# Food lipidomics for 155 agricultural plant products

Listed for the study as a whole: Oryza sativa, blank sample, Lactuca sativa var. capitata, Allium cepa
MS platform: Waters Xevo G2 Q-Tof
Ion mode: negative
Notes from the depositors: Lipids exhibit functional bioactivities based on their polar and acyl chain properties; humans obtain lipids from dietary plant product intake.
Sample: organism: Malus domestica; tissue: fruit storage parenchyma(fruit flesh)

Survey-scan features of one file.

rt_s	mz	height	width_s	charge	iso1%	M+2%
116	133.928	1.8e2	2	-	-	-
116	181.971	1.1e2	2	-	-	-
116	324.721	1.8e2	2	-	-	-
117	99.927	1.2e2	1	-	-	-
117	215.937	2.8e2	2	-	-	-
117	332.949	2.8e2	1	-	-	-
117	224.903	1.5e2	2	-	-	-
118	162.842	1.5e2	1	-	-	-
118	142.882	1.4e2	2	-	-	-
118	158.973	2.7e2	2	-	-	-
118	191.021	2.0e2	2	-	-	-
119	257.883	2.3e2	1	-	-	-
119	134.017	1.8e2	2	-	-	-
119	289.016	2.0e2	1	-	-	-
119	101.937	1.8e2	3	-	-	-
119	322.718	4.7e2	13	-	-	-
119	299.201	2.3e2	3	-	-	-
119	342.930	1.7e2	1	-	-	-
119	99.927	1.5e2	5	-	-	-
120	320.717	3.3e2	2	-	-	-
120	222.911	3.7e2	2	-	-	-
120	221.846	3.8e2	1	-	-	-
120	332.953	2.6e2	2	-	-	-
120	225.960	2.4e2	2	-	-	-
121	109.045	4.5e2	3	-	-	-
121	148.048	1.1e2	2	-	-	-
121	320.721	3.3e2	2	-	-	-
122	181.969	1.8e2	1	-	-	-
122	122.041	3.7e2	2	-	-	-
122	133.925	2.1e2	4	-	-	-
122	126.954	1.0e2	3	-	-	-
123	224.910	2.4e2	2	-	-	-
123	227.939	1.5e2	2	-	-	-
123	223.897	3.5e2	1	-	-	-
123	299.202	2.6e2	2	-	-	-
123	123.058	1.1e2	4	-	-	-
123	144.926	2.6e2	5	-	-	-
123	289.022	1.6e2	2	-	-	-
124	137.009	1.8e2	2	-	-	-
124	225.962	1.4e2	3	-	-	-
124	147.035	1.2e2	2	-	-	-
124	324.717	4.4e2	2	-	-	-
124	200.860	9.1e1	3	-	-	-
124	144.880	3.1e2	3	-	-	-
124	107.028	2.5e2	1	-	-	-
125	222.911	3.1e2	2	-	-	-
125	197.812	2.6e2	5	-	-	-
125	223.903	1.4e2	2	-	-	-
125	257.825	1.2e2	3	-	-	-
126	221.900	3.9e2	2	-	-	-
126	134.016	1.7e2	3	-	-	-
126	142.884	2.6e2	2	-	-	-
126	669.457	9.7e1	2	-	-	-
126	219.847	4.0e2	3	-	-	-
126	123.057	3.1e2	1	-	-	-
127	255.827	1.5e2	4	-	-	-
127	221.845	2.5e2	2	-	-	-
128	221.905	4.6e2	5	-	-	-
128	144.924	1.0e2	4	-	-	-
128	144.886	2.5e2	5	-	-	-
128	116.927	9.0e1	2	-	-	-
128	115.926	1.2e2	3	-	-	-
128	136.058	1.2e2	4	-	-	-
128	320.715	2.9e2	5	-	-	-
129	222.913	2.6e2	4	-	-	-
129	158.977	4.0e2	2	-	-	-
129	134.016	3.1e2	3	-	-	-
129	695.463	1.4e2	3	-	-	-
129	624.393	1.7e2	3	-	-	-
129	289.024	1.4e2	4	-	-	-
129	217.990	1.2e2	3	-	-	-
130	135.023	1.4e2	5	-	-	-
130	130.045	9.4e1	5	-	-	-
130	225.954	1.6e2	5	-	-	-
131	724.347	3.4e2	6	-	-	-
131	699.386	3.3e2	5	-	-	-
131	124.051	1.5e2	4	-	-	-
131	107.025	1.3e2	3	-	-	-
131	678.378	1.0e2	3	-	-	-
132	1165.698	2.2e2	3	-	-	-
132	148.054	2.0e2	2	-	-	-
132	318.719	9.1e1	3	-	-	-
133	191.020	3.5e2	4	-	-	-
134	134.037	2.0e2	4	-	-	-
134	171.945	2.0e2	2	-	-	-
134	195.812	2.8e2	5	-	-	-
134	798.297	2.2e2	1	-	-	-
134	227.939	3.3e2	2	-	-	-
134	133.923	1.6e2	2	-	-	-
134	197.808	3.9e2	9	-	-	-
134	142.887	1.7e2	2	-	-	-
135	177.911	3.6e2	5	-	-	-
135	179.912	1.1e2	3	-	-	-
135	130.042	1.3e2	2	-	-	-
135	101.937	3.0e2	2	-	-	-
135	299.200	2.0e2	2	-	-	-
136	99.929	1.7e2	5	-	-	-
136	101.932	9.9e1	2	-	-	-
136	219.849	4.2e2	1	-	-	-
136	612.392	3.8e2	2	-	-	-
